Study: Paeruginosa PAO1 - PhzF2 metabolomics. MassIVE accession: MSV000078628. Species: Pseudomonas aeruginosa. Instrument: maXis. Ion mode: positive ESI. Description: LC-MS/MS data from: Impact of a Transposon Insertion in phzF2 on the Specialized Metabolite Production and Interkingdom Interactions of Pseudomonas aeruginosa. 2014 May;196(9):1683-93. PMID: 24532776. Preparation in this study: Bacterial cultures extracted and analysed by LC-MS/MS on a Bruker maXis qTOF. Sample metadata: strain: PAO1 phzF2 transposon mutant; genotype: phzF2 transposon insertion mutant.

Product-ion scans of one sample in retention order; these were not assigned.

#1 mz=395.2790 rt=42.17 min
mzs = [156.142, 211.133, 235.043, 252.235, 302.257, 357.270, 392.980, 393.208, 395.276]
intensities = [7, 5, 8, 7, 8, 7, 8, 100, 14]

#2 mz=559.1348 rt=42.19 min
mzs = [158.962, 219.064, 223.065, 226.052, 226.950, 231.100, 237.108, 285.022, 287.010, 317.219, 356.074, 357.066, 374.090, 477.335, 487.124, 529.319, 548.846, 559.130]
intensities = [1, 1, 1, 1, 1, 1, 1, 1, 1, 1, 1, 2, 1, 1, 1, 1, 1, 100]

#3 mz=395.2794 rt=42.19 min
mzs = [133.088, 211.132, 277.139, 281.170, 287.241, 361.272, 393.210]
intensities = [4, 4, 3, 5, 4, 4, 100]

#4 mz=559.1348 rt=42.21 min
mzs = [223.062, 225.059, 226.061, 281.051, 301.055, 357.063, 559.130]
intensities = [1, 1, 1, 1, 1, 1, 100]

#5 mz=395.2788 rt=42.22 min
mzs = [211.132, 380.311, 393.208, 393.297, 395.280]
intensities = [3, 3, 100, 2, 14]

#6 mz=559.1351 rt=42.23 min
mzs = [225.049, 355.074, 358.067, 559.131]
intensities = [1, 1, 1, 100]

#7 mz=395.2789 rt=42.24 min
mzs = [158.962, 195.096, 211.132, 213.012, 279.160, 349.198, 379.312, 393.208, 393.293, 393.452, 395.275]
intensities = [5, 4, 5, 4, 4, 4, 5, 100, 7, 4, 19]

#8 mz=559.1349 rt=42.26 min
mzs = [224.067, 299.072, 301.055, 355.073, 356.071, 357.065, 358.067, 373.109, 559.130]
intensities = [1, 1, 1, 1, 1, 1, 1, 1, 100]

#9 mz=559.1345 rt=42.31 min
mzs = [149.017, 158.962, 207.035, 216.923, 223.060, 225.058, 227.051, 231.142, 286.014, 289.023, 299.062, 301.071, 353.270, 356.071, 357.075, 357.153, 557.404, 559.130]
intensities = [1, 1, 1, 1, 1, 1, 1, 1, 1, 1, 1, 1, 1, 1, 1, 1, 1, 100]

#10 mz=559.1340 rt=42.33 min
mzs = [150.980, 158.960, 165.094, 172.112, 225.046, 226.048, 226.948, 299.057, 302.054, 338.081, 343.031, 357.067, 362.086, 542.113, 546.139, 548.172, 557.475, 559.129]
intensities = [1, 2, 2, 2, 1, 2, 1, 2, 2, 2, 1, 2, 2, 2, 1, 2, 1, 100]

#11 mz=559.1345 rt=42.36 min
mzs = [113.059, 158.966, 249.159, 266.992, 294.928, 319.202, 353.263, 357.067, 375.138, 413.214, 427.277, 557.424, 559.131]
intensities = [4, 6, 3, 2, 3, 4, 3, 6, 3, 4, 3, 6, 100]

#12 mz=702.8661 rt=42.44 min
mzs = [158.963, 176.119, 226.951, 226.998, 227.957, 228.954, 294.938, 295.938, 311.260, 331.181, 359.070, 362.925, 408.259, 430.915, 445.298, 498.908, 566.894, 659.306]
intensities = [28, 2, 100, 3, 4, 3, 10, 3, 2, 3, 2, 15, 2, 8, 3, 3, 3, 2]

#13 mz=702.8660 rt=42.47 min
mzs = [90.977, 156.976, 158.964, 226.245, 226.951, 227.954, 228.963, 294.939, 362.928, 365.135, 369.281, 430.913, 431.921, 432.986, 438.169, 498.887, 499.892, 699.652]
intensities = [3, 2, 14, 2, 100, 7, 2, 29, 24, 2, 2, 6, 2, 2, 2, 2, 2, 2]

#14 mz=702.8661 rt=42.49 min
mzs = [158.965, 195.770, 226.952, 227.911, 227.955, 294.941, 295.015, 295.938, 362.926, 430.918, 498.896, 547.225]
intensities = [12, 2, 100, 2, 3, 23, 2, 3, 13, 3, 3, 2]

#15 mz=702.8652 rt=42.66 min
mzs = [158.963, 226.951, 227.952, 294.940, 362.925, 364.934, 430.914, 431.264, 498.906]
intensities = [13, 100, 3, 12, 22, 3, 6, 2, 2]

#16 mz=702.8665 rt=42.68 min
mzs = [129.991, 158.963, 186.130, 226.951, 227.956, 294.938, 338.234, 358.066, 362.923, 363.922, 402.946, 429.300, 430.915, 461.336, 566.883]
intensities = [2, 13, 3, 100, 6, 21, 3, 2, 26, 3, 3, 2, 9, 2, 4]

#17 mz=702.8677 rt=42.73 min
mzs = [158.964, 226.950, 227.952, 228.951, 265.734, 294.938, 295.944, 331.181, 343.226, 362.925, 363.926, 430.913, 431.918, 497.260, 498.895, 500.889, 631.568]
intensities = [13, 100, 8, 5, 2, 18, 2, 2, 2, 17, 7, 6, 2, 2, 2, 3, 2]

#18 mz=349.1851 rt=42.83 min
mzs = [347.159, 349.183]
intensities = [14, 100]

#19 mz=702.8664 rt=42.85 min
mzs = [101.095, 123.049, 129.984, 158.927, 158.965, 175.132, 226.951, 227.955, 233.081, 256.959, 288.152, 294.939, 362.926, 364.948, 430.911, 431.923, 498.904, 634.451]
intensities = [2, 3, 2, 3, 18, 2, 100, 6, 3, 2, 2, 13, 16, 2, 10, 2, 2, 2]

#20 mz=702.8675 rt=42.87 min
mzs = [158.965, 226.951, 227.957, 228.962, 265.965, 268.941, 294.939, 326.014, 362.928, 364.931, 430.917, 498.904]
intensities = [12, 100, 4, 4, 2, 2, 11, 2, 20, 2, 5, 4]

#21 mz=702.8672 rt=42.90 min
mzs = [90.974, 158.965, 166.090, 226.952, 227.083, 227.956, 251.182, 294.940, 295.943, 296.954, 334.203, 362.925, 418.323, 430.914, 498.889, 528.858]
intensities = [4, 21, 2, 100, 2, 4, 2, 18, 4, 2, 2, 26, 3, 5, 3, 2]

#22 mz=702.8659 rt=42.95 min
mzs = [158.964, 188.101, 226.952, 227.956, 294.938, 362.928, 430.917, 434.887, 498.915, 569.319, 659.276]
intensities = [12, 2, 100, 5, 24, 17, 8, 2, 3, 2, 2]

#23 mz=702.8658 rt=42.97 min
mzs = [90.974, 158.965, 159.972, 165.999, 226.953, 227.957, 294.941, 295.943, 362.929, 430.919, 431.923, 498.895]
intensities = [2, 12, 2, 2, 100, 8, 21, 4, 24, 5, 3, 3]

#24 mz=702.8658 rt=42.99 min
mzs = [158.964, 226.953, 227.955, 228.954, 244.920, 294.941, 362.927, 363.932, 430.918, 659.438]
intensities = [16, 100, 6, 3, 2, 19, 22, 5, 12, 2]

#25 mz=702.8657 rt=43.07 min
mzs = [90.976, 158.903, 158.965, 186.132, 203.062, 226.953, 227.953, 231.102, 244.979, 268.305, 281.066, 292.977, 294.940, 295.939, 301.209, 362.928, 363.931, 430.918]
intensities = [4, 2, 15, 2, 2, 100, 6, 2, 3, 2, 2, 2, 18, 3, 2, 23, 2, 9]

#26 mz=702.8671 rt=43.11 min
mzs = [158.966, 226.953, 227.956, 294.939, 295.940, 362.929, 430.914]
intensities = [12, 100, 5, 12, 3, 15, 5]

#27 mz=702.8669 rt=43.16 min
mzs = [158.965, 177.088, 226.951, 227.955, 294.940, 299.112, 362.926, 363.926, 364.934, 430.915, 432.915, 566.880]
intensities = [17, 2, 100, 5, 17, 2, 22, 2, 3, 7, 3, 3]

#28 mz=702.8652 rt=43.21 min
mzs = [153.061, 158.963, 226.952, 227.956, 251.163, 276.165, 294.938, 295.941, 357.143, 362.925, 430.914, 498.893]
intensities = [2, 25, 100, 7, 2, 2, 11, 2, 2, 20, 4, 3]

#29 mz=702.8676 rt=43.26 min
mzs = [90.977, 158.964, 226.951, 227.955, 228.956, 294.940, 362.927, 430.913]
intensities = [2, 23, 100, 8, 2, 11, 15, 6]

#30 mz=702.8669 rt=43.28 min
mzs = [153.118, 158.966, 226.952, 227.956, 294.940, 362.927, 364.924, 375.273, 430.913, 628.417]
intensities = [2, 22, 100, 6, 17, 17, 3, 2, 11, 2]

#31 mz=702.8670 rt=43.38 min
mzs = [158.966, 159.967, 226.952, 227.958, 294.941, 296.941, 298.962, 311.155, 331.201, 362.928, 363.931, 430.917, 431.915, 498.898, 567.314]
intensities = [26, 2, 100, 5, 14, 5, 2, 2, 2, 23, 2, 10, 3, 3, 2]

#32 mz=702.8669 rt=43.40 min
mzs = [158.965, 211.110, 226.952, 227.958, 228.959, 294.940, 295.947, 362.929, 430.917, 659.314]
intensities = [15, 2, 100, 5, 4, 19, 4, 22, 7, 2]

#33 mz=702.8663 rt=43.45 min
mzs = [158.964, 226.951, 227.951, 269.299, 294.940, 297.008, 362.926, 430.915, 498.909]
intensities = [20, 100, 4, 2, 27, 2, 26, 11, 2]

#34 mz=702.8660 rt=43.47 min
mzs = [157.125, 158.963, 226.951, 227.954, 228.956, 258.770, 294.936, 295.940, 362.924, 430.913, 498.909, 569.314]
intensities = [2, 15, 100, 4, 4, 2, 16, 3, 13, 7, 3, 3]

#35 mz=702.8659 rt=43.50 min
mzs = [158.963, 226.950, 227.954, 228.956, 294.938, 295.941, 362.926, 363.933, 430.916, 498.903]
intensities = [15, 100, 2, 2, 14, 2, 17, 3, 8, 2]

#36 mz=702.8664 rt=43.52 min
mzs = [158.963, 226.950, 294.939, 362.925, 430.910, 633.454]
intensities = [16, 100, 11, 20, 7, 3]

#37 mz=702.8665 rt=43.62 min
mzs = [90.978, 99.076, 122.922, 158.964, 161.019, 207.176, 223.062, 226.952, 227.954, 228.957, 294.940, 362.928, 363.928, 430.916, 431.916, 498.908, 506.980, 634.877]
intensities = [2, 2, 3, 31, 3, 2, 2, 100, 9, 4, 23, 22, 2, 4, 2, 3, 2, 2]

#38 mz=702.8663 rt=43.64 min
mzs = [158.965, 159.966, 226.952, 227.957, 228.957, 294.939, 297.960, 362.929, 363.939, 397.270, 430.914, 431.932, 498.911, 542.931]
intensities = [22, 3, 100, 9, 4, 26, 2, 22, 5, 2, 10, 2, 4, 2]

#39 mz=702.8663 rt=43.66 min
mzs = [158.965, 161.028, 226.953, 227.955, 228.956, 294.939, 295.941, 296.939, 362.930, 363.937, 430.916, 432.917, 498.901]
intensities = [19, 3, 100, 3, 4, 10, 3, 3, 13, 3, 2, 3, 3]

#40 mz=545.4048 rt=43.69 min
mzs = [123.045, 135.002, 136.007, 150.083, 161.015, 177.049, 193.056, 207.025, 209.053, 226.946, 270.240, 343.136, 389.257, 402.183, 461.340, 481.796, 543.438, 545.404]
intensities = [3, 10, 3, 4, 4, 3, 8, 3, 6, 3, 3, 3, 3, 3, 6, 3, 4, 100]

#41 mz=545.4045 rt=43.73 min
mzs = [120.987, 135.000, 193.053, 209.048, 211.049, 226.954, 242.931, 250.175, 273.187, 293.144, 294.141, 297.839, 299.271, 462.330, 481.272, 493.311, 543.392, 545.402]
intensities = [4, 3, 11, 10, 3, 3, 4, 4, 4, 6, 3, 5, 3, 5, 14, 4, 4, 100]

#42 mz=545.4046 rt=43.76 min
mzs = [135.004, 165.097, 193.053, 209.047, 211.062, 216.919, 277.143, 293.150, 295.163, 477.219, 481.273, 542.383, 543.391, 545.403]
intensities = [16, 3, 3, 10, 6, 3, 2, 3, 3, 3, 2, 3, 8, 100]

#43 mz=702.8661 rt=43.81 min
mzs = [90.979, 151.115, 158.965, 226.952, 227.958, 228.954, 294.940, 295.942, 299.059, 362.926, 430.915, 660.285]
intensities = [2, 2, 17, 100, 10, 2, 19, 3, 2, 16, 6, 2]

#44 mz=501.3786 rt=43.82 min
mzs = [90.978, 158.964, 159.969, 164.008, 175.099, 176.972, 226.951, 227.954, 250.150, 299.052, 360.870, 375.243, 437.243, 457.333, 478.384, 499.361, 499.401, 501.376]
intensities = [4, 36, 2, 2, 1, 1, 19, 3, 2, 2, 1, 2, 2, 3, 2, 3, 1, 100]

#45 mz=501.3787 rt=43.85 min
mzs = [90.978, 158.965, 159.967, 160.965, 176.972, 192.103, 226.951, 227.960, 230.926, 294.931, 319.118, 437.230, 441.346, 484.724, 499.367, 501.377]
intensities = [3, 33, 1, 1, 1, 2, 23, 2, 1, 2, 1, 3, 1, 2, 1, 100]

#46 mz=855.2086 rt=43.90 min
mzs = [184.075, 226.950, 297.085, 300.066, 301.066, 355.071, 356.076, 357.066, 362.926, 371.098, 372.101, 373.090, 374.094, 430.093, 445.126, 446.888, 447.123, 855.207]
intensities = [8, 12, 5, 7, 5, 12, 9, 6, 5, 10, 9, 5, 5, 6, 5, 6, 6, 100]

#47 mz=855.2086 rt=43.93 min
mzs = [184.072, 226.950, 243.940, 294.941, 299.060, 301.057, 355.065, 356.075, 358.097, 379.914, 429.096, 430.922, 431.083, 446.126, 446.890, 447.898, 498.912, 855.209]
intensities = [12, 6, 9, 4, 4, 5, 8, 4, 5, 6, 4, 5, 5, 5, 9, 4, 4, 100]

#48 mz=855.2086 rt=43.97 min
mzs = [184.076, 223.059, 226.952, 281.055, 301.065, 355.075, 356.074, 358.065, 362.930, 371.104, 372.104, 373.106, 378.904, 430.090, 430.916, 445.121, 446.890, 855.214]
intensities = [4, 5, 3, 7, 5, 5, 3, 4, 7, 3, 7, 10, 4, 3, 3, 3, 6, 100]

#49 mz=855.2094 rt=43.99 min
mzs = [184.074, 185.082, 226.950, 242.931, 283.054, 355.078, 356.071, 357.073, 361.027, 362.928, 371.107, 372.104, 373.103, 378.903, 431.094, 446.884, 853.170, 855.214]
intensities = [12, 4, 9, 4, 4, 6, 3, 4, 3, 3, 4, 5, 6, 4, 5, 4, 4, 100]

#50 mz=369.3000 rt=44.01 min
mzs = [283.253, 324.324, 369.299]
intensities = [6, 4, 100]

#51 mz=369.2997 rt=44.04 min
mzs = [135.006, 283.264, 324.331, 369.297]
intensities = [7, 9, 5, 100]

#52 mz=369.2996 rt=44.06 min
mzs = [101.057, 325.220, 369.298]
intensities = [7, 6, 100]

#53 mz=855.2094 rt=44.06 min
mzs = [184.076, 226.949, 242.921, 299.064, 300.061, 310.913, 355.069, 356.072, 357.066, 362.930, 371.098, 372.107, 373.104, 378.892, 446.114, 446.879, 853.170, 855.203]
intensities = [4, 4, 3, 3, 3, 3, 6, 4, 3, 4, 6, 2, 4, 3, 3, 2, 2, 100]

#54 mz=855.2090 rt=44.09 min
mzs = [184.072, 226.952, 285.017, 299.069, 355.067, 357.067, 362.925, 371.097, 372.106, 373.098, 379.908, 429.095, 430.910, 445.111, 446.889, 448.121, 853.166, 855.204]
intensities = [4, 3, 2, 4, 4, 5, 4, 5, 3, 3, 3, 3, 4, 3, 4, 3, 2, 100]

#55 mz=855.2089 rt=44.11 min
mzs = [184.075, 225.065, 226.951, 355.068, 356.067, 357.066, 358.066, 371.105, 372.105, 373.105, 374.098, 429.093, 431.093, 445.125, 447.116, 447.905, 853.168, 855.206]
intensities = [3, 3, 3, 8, 4, 3, 3, 4, 5, 5, 2, 3, 4, 4, 4, 4, 3, 100]

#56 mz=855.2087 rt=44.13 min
mzs = [223.064, 226.952, 268.980, 297.081, 298.083, 355.070, 356.073, 357.071, 362.926, 371.103, 372.104, 373.099, 429.086, 430.094, 431.092, 447.895, 853.176, 855.205]
intensities = [4, 5, 3, 3, 3, 3, 3, 5, 4, 3, 5, 3, 3, 3, 5, 4, 3, 100]

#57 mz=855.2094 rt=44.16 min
mzs = [226.954, 242.928, 297.086, 299.063, 355.073, 356.074, 358.073, 361.035, 362.928, 371.102, 372.104, 378.902, 429.090, 431.089, 446.106, 447.123, 447.911, 855.209]
intensities = [5, 2, 2, 3, 6, 5, 3, 2, 3, 5, 2, 2, 3, 4, 2, 4, 2, 100]

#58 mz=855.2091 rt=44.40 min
mzs = [184.074, 226.956, 299.062, 355.076, 356.075, 357.071, 358.071, 360.039, 362.934, 371.106, 372.104, 373.100, 374.104, 417.044, 430.098, 445.121, 853.183, 855.215]
intensities = [3, 2, 4, 3, 4, 3, 2, 3, 3, 5, 3, 3, 2, 2, 3, 3, 4, 100]

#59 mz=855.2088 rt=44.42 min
mzs = [184.074, 223.067, 226.953, 242.930, 297.080, 310.918, 355.074, 356.072, 357.077, 358.072, 371.104, 372.100, 373.100, 430.916, 446.115, 446.887, 853.581, 855.213]
intensities = [4, 2, 4, 4, 3, 2, 4, 5, 6, 2, 6, 5, 4, 3, 2, 2, 2, 100]

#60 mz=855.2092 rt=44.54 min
mzs = [184.075, 226.951, 297.083, 299.070, 355.072, 356.076, 357.069, 361.032, 371.102, 372.104, 373.099, 429.078, 431.097, 432.084, 446.115, 447.124, 448.112, 855.206]
intensities = [2, 3, 5, 2, 4, 3, 6, 2, 5, 4, 2, 2, 2, 2, 2, 2, 3, 100]

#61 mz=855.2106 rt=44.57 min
mzs = [167.052, 184.073, 223.064, 225.064, 226.953, 281.047, 297.081, 355.067, 356.073, 357.070, 358.071, 371.101, 372.107, 373.100, 429.093, 430.088, 447.121, 855.206]
intensities = [2, 4, 2, 2, 2, 2, 3, 4, 2, 4, 2, 8, 2, 3, 3, 2, 2, 100]

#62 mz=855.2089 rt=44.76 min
mzs = [184.078, 226.949, 299.059, 301.207, 355.073, 356.069, 357.069, 371.098, 372.099, 373.101, 375.092, 429.090, 430.087, 431.086, 433.092, 445.128, 447.114, 855.204]
intensities = [4, 2, 4, 2, 5, 5, 3, 4, 5, 4, 2, 4, 3, 2, 3, 4, 3, 100]

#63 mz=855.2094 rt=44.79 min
mzs = [184.073, 226.951, 242.926, 244.929, 298.078, 355.070, 356.072, 357.069, 371.109, 373.098, 430.076, 431.094, 432.081, 445.112, 446.118, 552.968, 853.198, 855.207]
intensities = [6, 4, 5, 3, 3, 3, 4, 6, 5, 9, 5, 4, 4, 4, 3, 3, 4, 100]

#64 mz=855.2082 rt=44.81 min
mzs = [184.073, 239.097, 242.927, 299.061, 355.065, 356.077, 357.070, 371.096, 372.100, 373.096, 429.141, 430.923, 431.081, 445.115, 446.128, 446.981, 852.472, 855.209]
intensities = [14, 7, 7, 5, 7, 5, 8, 12, 5, 7, 4, 5, 7, 7, 7, 4, 5, 100]

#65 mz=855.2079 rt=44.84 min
mzs = [184.073, 226.953, 227.952, 242.949, 355.069, 357.069, 362.929, 371.099, 372.100, 429.090, 430.101, 430.916, 446.109, 446.897, 447.907, 449.169, 853.203, 855.203]
intensities = [9, 8, 6, 6, 9, 6, 6, 10, 7, 7, 9, 14, 6, 8, 8, 6, 6, 100]

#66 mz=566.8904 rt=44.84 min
mzs = [158.964, 159.032, 165.094, 176.977, 200.966, 226.951, 227.955, 228.954, 282.282, 294.942, 295.085, 299.188, 377.262, 378.270, 381.264, 382.259, 437.188, 550.236]
intensities = [68, 4, 5, 5, 4, 100, 10, 8, 4, 6, 4, 5, 10, 5, 5, 5, 7, 4]

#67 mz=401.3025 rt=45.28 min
mzs = [95.087, 129.988, 194.091, 283.260, 284.260, 311.292, 339.122, 340.350, 399.304, 401.298]
intensities = [8, 8, 6, 11, 6, 7, 6, 8, 9, 100]

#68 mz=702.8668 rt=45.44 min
mzs = [158.964, 179.011, 221.135, 226.951, 227.955, 228.959, 294.940, 339.241, 341.163, 362.926, 364.933, 430.915, 498.896]
intensities = [18, 2, 2, 100, 4, 4, 10, 2, 2, 16, 2, 9, 4]

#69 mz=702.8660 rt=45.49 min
mzs = [90.978, 111.117, 158.940, 158.965, 159.969, 226.951, 227.954, 261.123, 285.005, 294.939, 295.938, 301.214, 312.197, 362.926, 364.937, 430.912, 440.347, 665.581]
intensities = [4, 2, 3, 9, 2, 100, 8, 2, 3, 18, 4, 2, 2, 19, 3, 7, 2, 3]

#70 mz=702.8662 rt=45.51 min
mzs = [158.965, 226.952, 227.953, 294.940, 362.927, 430.914]
intensities = [19, 100, 4, 9, 11, 6]

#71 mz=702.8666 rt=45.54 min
mzs = [90.974, 158.965, 159.970, 223.068, 226.952, 277.204, 294.854, 294.940, 362.928, 363.935, 364.929, 430.916]
intensities = [2, 15, 2, 2, 100, 2, 3, 26, 17, 3, 3, 8]

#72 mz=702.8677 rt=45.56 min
mzs = [90.976, 158.964, 226.952, 227.955, 294.941, 295.939, 362.931, 363.931, 430.917, 431.922, 498.892]
intensities = [2, 19, 100, 3, 21, 3, 15, 2, 5, 3, 3]

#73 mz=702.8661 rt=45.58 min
mzs = [158.965, 159.971, 176.977, 226.953, 227.957, 228.954, 289.924, 294.940, 295.939, 362.929, 363.927, 430.078, 430.914, 431.916, 498.913, 566.897]
intensities = [12, 3, 2, 100, 4, 2, 2, 10, 3, 25, 2, 2, 4, 3, 3, 3]

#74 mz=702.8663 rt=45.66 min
mzs = [90.978, 149.132, 158.965, 226.952, 227.065, 227.956, 228.956, 294.941, 357.080, 362.928, 363.926, 364.942, 430.738, 430.916, 638.503]
intensities = [2, 3, 19, 100, 2, 5, 5, 25, 2, 20, 4, 2, 2, 6, 3]
